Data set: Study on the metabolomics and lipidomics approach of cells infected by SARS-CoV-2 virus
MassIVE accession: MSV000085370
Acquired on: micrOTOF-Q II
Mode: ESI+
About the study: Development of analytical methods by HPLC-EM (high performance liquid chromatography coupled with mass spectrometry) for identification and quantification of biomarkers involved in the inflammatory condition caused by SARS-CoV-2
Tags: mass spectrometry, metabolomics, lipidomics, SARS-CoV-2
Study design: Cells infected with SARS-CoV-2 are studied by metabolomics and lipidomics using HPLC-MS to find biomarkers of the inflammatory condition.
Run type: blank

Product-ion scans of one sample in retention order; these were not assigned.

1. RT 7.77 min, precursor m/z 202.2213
146.970 299
146.149 370
143.190 385
142.160 999
128.952 150
100.117 228
99.982 150

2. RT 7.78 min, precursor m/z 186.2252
134.135 41
131.166 223
130.156 999
127.088 89
122.851 51
117.970 112
113.045 84

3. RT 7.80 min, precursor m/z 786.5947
786.604 999
772.177 96
769.728 135
748.925 166
722.072 105
689.046 118
658.010 122
579.859 153
548.167 148
520.481 122
499.823 105
485.275 105
478.408 92
458.725 92
397.276 188
345.977 249
325.171 144
311.062 179
310.122 126
304.149 100
247.115 131
161.174 196

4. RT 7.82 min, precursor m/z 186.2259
186.223 312
131.164 88
130.159 999
128.169 84
127.092 95
113.956 104

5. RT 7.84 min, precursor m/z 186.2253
135.108 75
131.158 52
130.156 999
129.836 27
128.137 54
127.089 125
115.053 71
99.058 316

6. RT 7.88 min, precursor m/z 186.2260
132.950 43
130.161 999
130.020 52
128.135 268
102.120 169
99.052 177
97.054 104

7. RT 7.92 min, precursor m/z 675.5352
675.543 999
659.071 132
637.981 145
634.852 149
614.287 158
590.314 154
582.347 162
578.959 166
571.155 154
503.845 158
498.370 171
426.096 188
390.965 154
364.152 141
346.038 162
340.292 141
332.100 179
302.015 141
285.067 196
282.978 154
184.063 248
124.991 188

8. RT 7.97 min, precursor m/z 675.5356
675.533 999
668.534 145
632.069 102
618.349 139
597.635 182
570.120 158
509.857 108
500.707 124
497.318 108
494.955 121
450.856 114
405.952 130
397.102 148
345.991 414
345.032 99
333.976 111
306.893 99
278.797 121
274.033 136
184.073 167
124.995 257
104.113 111

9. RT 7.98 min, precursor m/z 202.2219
143.150 348
142.161 377
100.103 999
96.932 155
82.090 59

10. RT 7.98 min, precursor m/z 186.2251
147.821 13
131.060 30
130.158 999
128.140 153
109.962 72
99.059 62

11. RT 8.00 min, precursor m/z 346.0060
326.252 231
305.941 133
303.878 116
303.010 282
302.015 999
287.203 156
275.189 119
259.046 360
258.045 313
189.029 116
159.968 136
144.856 194
128.975 112
116.986 129
113.970 170
113.096 200
112.947 133
112.099 720
111.086 211
99.978 156
99.084 146
97.079 133

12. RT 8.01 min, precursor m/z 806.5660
806.569 999
802.396 167
773.928 148
730.665 157
703.878 162
653.063 197
631.244 153
625.006 138
595.025 192
514.898 148
473.896 226
441.957 148
432.980 177
378.212 187
370.296 167
349.024 241
337.177 202
312.993 148
129.100 202
124.993 202
113.070 153
104.103 226

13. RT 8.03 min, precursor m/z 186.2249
131.169 107
130.155 999
129.991 24
128.158 127
120.016 32
113.951 56

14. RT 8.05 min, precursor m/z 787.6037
787.603 999
785.238 90
782.544 75
772.958 77
692.010 142
690.124 108
675.545 85
674.341 83
657.091 85
647.000 75
556.183 67
537.898 124
525.805 85
459.946 72
421.199 85
413.982 80
346.989 90
314.281 85
281.121 85
130.065 88
121.025 108
104.097 106

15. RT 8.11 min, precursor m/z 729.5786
727.572 926
726.543 690
713.970 720
713.027 544
701.896 529
693.128 544
685.040 602
668.989 602
667.026 602
653.104 544
614.080 558
585.097 632
558.333 588
543.180 602
529.313 690
482.193 529
422.924 646
385.909 573
368.995 720
286.928 676
184.070 999
102.087 779

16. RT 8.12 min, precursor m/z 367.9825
337.028 108
335.653 62
325.990 123
324.988 73
323.999 999
323.291 54
321.991 158
313.212 185
306.897 123
304.738 31
303.008 170
281.988 185
280.008 147
270.037 158
266.027 123
264.982 336
142.998 127
107.039 69

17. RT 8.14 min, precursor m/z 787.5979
751.456 370
750.982 346
684.434 407
676.255 420
629.857 469
615.219 444
606.995 382
598.097 457
555.931 432
487.035 346
475.215 370
428.141 321
426.498 494
424.905 407
399.161 321
399.036 481
383.943 469
349.954 457
323.997 506
303.008 494
184.064 999
131.994 382

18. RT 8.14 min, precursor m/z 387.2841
387.281 999
357.019 119
347.013 128
346.005 107
337.218 125
336.113 116
327.264 235
326.057 96
325.012 113
324.002 116
314.881 142
302.033 145
299.997 125
291.973 221
289.222 119
282.012 128
280.007 174
271.203 119
140.989 113
127.979 113
105.063 288
97.067 224

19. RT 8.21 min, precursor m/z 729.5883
729.580 999
726.576 267
712.998 356
705.987 132
668.984 352
667.496 146
607.010 132
559.281 146
503.225 149
435.365 121
391.255 149
358.945 139
346.028 121
322.198 114
311.019 132
306.909 114
281.260 135
260.955 132
185.065 124
125.995 185
125.008 181
104.106 245

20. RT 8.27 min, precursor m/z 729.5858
729.588 999
727.947 109
727.552 127
726.547 299
712.992 97
699.148 111
684.970 87
678.862 99
669.030 103
667.464 85
650.167 81
647.020 99
598.991 105
580.931 87
542.307 91
501.138 81
478.359 95
346.002 97
337.309 87
320.052 81
184.087 111
125.000 164

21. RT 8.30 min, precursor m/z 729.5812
729.586 999
727.542 119
726.558 232
713.871 60
670.147 65
666.467 70
626.860 70
623.025 60
568.315 60
530.042 69
517.402 70
482.922 70
470.971 70
467.355 69
379.204 75
346.039 85
345.057 64
300.020 64
282.290 69
184.077 119
120.076 69
98.997 70

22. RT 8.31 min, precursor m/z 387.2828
387.287 999
367.993 142
355.042 108
351.994 118
345.969 260
324.009 160
323.166 101
309.051 132
302.065 114
292.021 108
290.037 118
280.003 118
206.987 139
160.195 94
147.114 191
129.060 142
112.035 194
111.042 94
109.067 264
100.948 114
97.061 444
92.048 173

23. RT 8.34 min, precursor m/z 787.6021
787.600 999
775.504 41
775.085 45
722.148 36
704.256 38
677.004 36
658.876 41
581.473 35
526.299 50
514.492 36
489.894 43
471.338 49
440.325 35
389.153 37
385.312 52
376.233 43
348.024 33
302.028 43
286.157 46
184.085 163
124.991 75
98.980 46

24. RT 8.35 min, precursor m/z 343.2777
341.202 398
325.884 287
325.243 999
309.037 444
302.206 435
302.005 416
289.193 296
287.218 435
284.224 453
283.044 287
279.176 250
162.084 241
148.974 379
116.068 407
112.109 444
111.098 851
101.079 167
100.955 416
99.947 324
99.093 250
98.085 370
95.079 342

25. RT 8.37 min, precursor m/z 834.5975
834.589 457
780.963 232
741.894 240
713.031 217
709.504 356
627.519 201
606.593 279
579.748 302
578.109 240
577.503 999
541.424 380
534.997 279
530.289 240
524.365 333
516.002 271
492.473 318
489.147 256
456.203 194
423.283 194
384.089 318
259.887 225
115.069 256

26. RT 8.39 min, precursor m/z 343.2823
341.234 584
341.095 415
327.065 200
326.256 538
325.260 999
308.898 200
302.945 538
302.034 630
301.185 246
300.810 415
289.190 477
288.199 307
257.863 169
250.891 661
189.037 184
184.068 676
121.034 676
118.030 799
112.091 922
107.073 661
97.064 292
95.067 599

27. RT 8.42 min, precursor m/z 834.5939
789.257 708
783.523 771
780.138 583
755.186 791
749.868 500
723.338 916
721.382 583
590.936 521
581.294 771
575.473 604
559.438 646
544.413 562
494.502 999
480.116 458
465.985 458
444.268 521
431.184 687
425.252 500
367.227 687
267.156 749
223.836 521
124.993 666

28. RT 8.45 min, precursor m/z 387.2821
385.180 323
373.183 302
369.280 468
357.358 177
355.040 447
351.966 271
349.289 271
345.986 385
337.014 354
333.192 177
327.277 312
323.997 385
297.215 291
282.049 229
271.198 271
264.978 218
178.952 166
165.953 489
121.081 229
109.071 999
97.064 468
81.069 530

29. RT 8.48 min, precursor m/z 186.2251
170.029 26
131.151 71
130.159 999
128.148 94
118.972 135
117.983 76

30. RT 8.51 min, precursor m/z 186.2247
131.970 182
131.161 91
130.163 999
128.132 225
121.071 202

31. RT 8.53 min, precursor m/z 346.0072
346.011 219
327.250 212
312.169 168
303.168 133
302.021 999
301.011 133
300.118 165
277.265 121
265.243 141
258.029 196
145.979 223
143.970 145
132.974 161
131.976 165
112.101 505
111.087 403
99.938 208
99.087 219
98.075 168
97.967 188
97.069 427
95.061 121

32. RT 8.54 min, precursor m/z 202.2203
142.160 999
132.973 86
100.108 436

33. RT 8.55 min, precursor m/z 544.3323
544.330 999
542.324 331
533.514 279
527.037 162
526.323 279
502.318 246
495.067 195
487.270 195
483.252 324
432.307 149
414.324 182
413.271 169
408.901 162
389.213 260
365.084 214
360.220 311
294.964 253
261.861 318
135.110 285
125.004 266
104.095 396
98.987 246

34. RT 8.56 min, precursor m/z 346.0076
346.008 674
328.243 161
327.256 410
326.264 326
313.204 183
304.067 161
303.009 196
302.020 999
301.212 161
290.026 250
278.161 161
275.198 170
271.105 165
145.988 201
113.101 250
112.098 691
111.089 424
110.976 170
110.065 183
99.085 518
97.074 343
84.957 241

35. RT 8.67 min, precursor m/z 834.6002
834.603 999
819.498 81
790.805 90
785.943 72
756.959 81
709.529 108
704.527 78
698.527 138
697.530 132
693.356 108
679.552 72
635.211 87
576.024 84
514.447 75
495.177 75
479.359 99
478.333 102
438.077 114
412.944 138
333.250 111
290.196 111
112.083 144

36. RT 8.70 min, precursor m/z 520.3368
520.332 999
518.322 301
493.911 147
485.347 179
459.240 211
448.205 243
443.271 192
437.378 128
414.652 83
399.653 96
398.245 192
360.844 205
357.227 128
346.003 109
309.128 378
185.074 269
184.069 327
125.904 128
125.002 506
104.105 122
98.969 378
85.876 83

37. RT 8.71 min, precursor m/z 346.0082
330.033 114
327.251 187
325.259 221
313.232 160
303.919 145
303.035 137
302.028 679
281.069 141
265.275 198
259.200 126
259.033 153
258.038 393
158.983 153
134.975 168
134.099 156
133.983 202
114.964 187
112.097 999
111.112 172
98.971 191
96.974 145
89.941 122

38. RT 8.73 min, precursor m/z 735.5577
735.556 999
733.583 476
732.553 252
692.453 67
661.971 63
657.986 67
653.928 69
634.436 58
551.705 64
521.699 72
492.477 58
479.371 67
472.407 56
463.217 61
459.964 64
455.187 67
313.294 67
184.094 106
125.011 58
116.064 72
98.980 64
89.058 90

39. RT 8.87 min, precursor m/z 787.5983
787.597 999
784.097 11
769.621 11
760.637 12
752.595 10
725.515 11
724.898 13
721.398 11
704.567 9
703.799 11
651.556 11
649.522 10
647.549 10
569.252 10
506.381 18
504.316 9
185.081 21
184.070 100
125.006 46
105.102 17
104.100 35
86.106 11

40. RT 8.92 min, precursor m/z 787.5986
787.605 999
783.552 10
783.164 11
779.641 9
769.578 11
698.222 11
678.988 14
617.398 9
519.168 9
504.296 10
464.270 11
366.131 10
356.999 14
308.313 13
184.089 78
139.112 10
124.999 53
104.103 41
104.039 14
103.029 12
98.979 24
86.088 12

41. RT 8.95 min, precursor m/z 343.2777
327.286 423
326.266 369
325.255 999
324.241 171
319.918 297
302.125 234
302.019 540
287.193 297
283.193 270
279.102 216
264.259 495
256.264 243
168.927 135
147.080 513
124.996 297
112.103 576
105.032 378
104.096 396
98.973 297
97.074 423
96.862 117
95.083 324

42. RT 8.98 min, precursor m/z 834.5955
834.604 999
818.662 170
818.501 224
772.395 133
772.029 303
741.431 345
694.597 145
682.425 139
578.488 291
577.546 478
575.537 157
572.119 224
559.433 188
504.317 176
489.359 182
473.435 375
341.293 200
316.172 145
184.070 242
136.086 357
113.092 188
109.123 260

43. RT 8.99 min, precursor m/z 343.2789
340.317 180
327.251 348
326.260 239
325.954 103
325.265 999
307.244 239
302.015 896
301.265 251
290.258 103
287.191 470
279.225 290
274.986 58
269.915 116
264.264 593
256.251 322
118.863 52
117.055 84
112.088 316
111.091 297
103.052 219
98.985 316

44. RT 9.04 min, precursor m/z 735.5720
735.567 999
733.550 435
732.539 138
729.738 42
725.681 36
717.207 36
704.558 44
697.512 34
689.419 32
682.378 35
658.726 67
640.713 61
592.564 37
477.323 36
466.447 32
397.108 37
302.033 41
184.085 173
125.995 36
124.999 197
116.066 42
109.107 36

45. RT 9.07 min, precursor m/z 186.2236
186.221 454
144.171 140
131.156 75
130.156 999
129.144 159

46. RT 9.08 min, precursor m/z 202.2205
143.163 414
142.168 999
128.139 122
105.055 201
101.082 244
100.113 512

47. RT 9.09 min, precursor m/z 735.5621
735.570 999
733.579 593
732.545 490
732.042 72
730.274 42
704.606 45
690.344 66
657.427 37
651.483 55
611.784 73
593.437 51
521.488 41
435.958 53
402.214 43
397.224 37
361.253 98
305.990 46
301.102 46
184.069 103
124.995 195
122.075 42
98.987 112

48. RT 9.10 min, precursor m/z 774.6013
774.598 999
768.605 75
756.443 96
751.593 70
731.509 70
724.487 63
721.879 91
637.554 234
636.527 63
635.558 138
633.566 86
534.422 68
521.370 83
508.254 58
464.320 108
433.976 113
392.278 83
386.278 103
385.254 98
361.259 133
324.994 98
307.289 93

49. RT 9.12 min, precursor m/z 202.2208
146.179 178
142.158 999
101.125 161
100.108 863

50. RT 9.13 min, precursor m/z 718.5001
718.505 999
716.471 175
715.491 51
701.554 53
617.416 63
612.395 53
579.537 94
577.635 46
577.505 82
576.494 108
534.387 53
471.150 59
416.238 46
383.839 45
336.037 68
282.271 59
232.916 46
184.138 48
184.067 55
126.104 55
124.995 69
104.097 56

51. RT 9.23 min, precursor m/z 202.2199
146.145 101
144.133 104
143.052 50
142.155 999
132.162 101
130.152 176
129.144 132
128.135 120
120.018 132
118.160 25
108.093 85
100.107 693
98.091 132
94.061 186

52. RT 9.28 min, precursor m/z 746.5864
744.556 999
743.563 57
727.627 54
637.693 56
606.539 385
605.542 471
604.541 169
603.533 365
408.321 58
361.428 45
361.273 97
359.271 58
349.947 45
341.306 95
313.242 54
310.324 60
308.295 43
278.069 58
257.016 54
184.065 102
135.132 47
91.048 42

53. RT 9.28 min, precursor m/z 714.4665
714.472 999
704.550 36
703.571 59
701.597 30
684.389 32
675.466 30
672.377 32
654.423 34
653.385 29
601.266 27
577.491 37
576.496 33
575.505 92
428.900 32
416.930 26
386.912 31
337.265 32
306.862 29
124.999 66
122.073 37
109.096 49
104.102 56

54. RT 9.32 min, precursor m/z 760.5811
760.584 999
758.567 27
757.573 5
185.072 6
184.076 108
124.998 82
104.105 21
98.979 11
86.097 6

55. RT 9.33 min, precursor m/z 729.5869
729.595 999
727.772 15
727.550 36
726.559 26
712.575 16
711.834 11
711.584 19
688.055 12
669.432 15
667.459 19
591.566 13
589.540 20
390.290 14
339.363 10
339.225 12
337.289 19
320.970 10
312.323 10
184.075 126
124.998 110
104.102 60
86.094 12

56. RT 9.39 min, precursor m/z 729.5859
729.594 999
727.569 78
726.749 10
726.557 48
712.566 24
711.582 15
667.496 12
666.452 10
618.403 11
591.566 13
589.540 17
585.525 12
528.503 13
513.336 10
468.289 10
354.213 11
306.293 10
184.077 123
126.034 11
124.998 163
104.100 39
86.097 26

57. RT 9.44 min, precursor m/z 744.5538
744.559 999
742.523 317
741.519 58
725.536 37
683.444 24
678.440 24
675.518 34
666.448 26
606.539 122
605.552 493
605.168 25
604.540 192
603.529 300
602.525 32
601.514 185
559.474 27
532.654 25
467.335 27
385.266 30
184.078 127
125.003 70
95.080 75

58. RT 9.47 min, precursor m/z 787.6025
787.603 999
775.131 7
746.600 6
731.519 6
729.471 6
716.536 8
649.512 9
649.065 6
647.638 8
641.132 8
603.528 6
524.381 8
477.383 6
337.268 6
185.072 21
184.076 104
143.013 5
124.998 56
117.011 8
104.103 15
98.979 24
97.095 6

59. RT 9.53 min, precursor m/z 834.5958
834.589 999
832.688 42
817.585 58
775.562 58
760.699 74
753.228 54
745.544 42
734.312 62
727.598 50
674.293 56
652.516 48
577.523 123
559.419 46
506.343 46
464.254 90
363.200 64
343.304 74
184.085 100
125.007 97
104.105 62
103.063 74
98.984 90

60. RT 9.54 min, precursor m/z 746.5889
746.583 999
744.556 921
743.973 46
743.524 145
726.530 57
716.725 48
698.817 42
609.508 80
607.552 97
606.554 255
605.722 48
605.536 544
604.530 258
603.524 244
602.498 50
484.294 53
471.239 51
387.272 47
361.290 63
306.283 49
184.078 147
125.018 51

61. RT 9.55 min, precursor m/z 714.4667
714.470 999
712.835 23
704.551 26
636.191 27
577.531 25
575.504 42
562.345 25
552.490 23
531.386 24
524.424 24
513.163 21
459.277 22
423.313 29
367.268 21
358.943 29
330.933 21
306.992 30
305.316 23
184.078 49
124.998 42
121.110 37
104.098 46

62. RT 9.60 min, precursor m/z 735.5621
733.821 91
733.583 948
733.309 91
732.819 76
732.554 999
715.647 69
703.314 58
701.487 55
677.336 55
632.198 60
613.049 90
583.295 75
568.529 58
496.338 70
457.343 79
395.366 54
184.079 273
147.006 84
124.999 650
124.040 70
104.103 61
98.977 183

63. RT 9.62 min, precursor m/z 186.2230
131.151 67
130.154 999
128.136 180
118.023 70
109.969 74
96.964 41
95.892 70
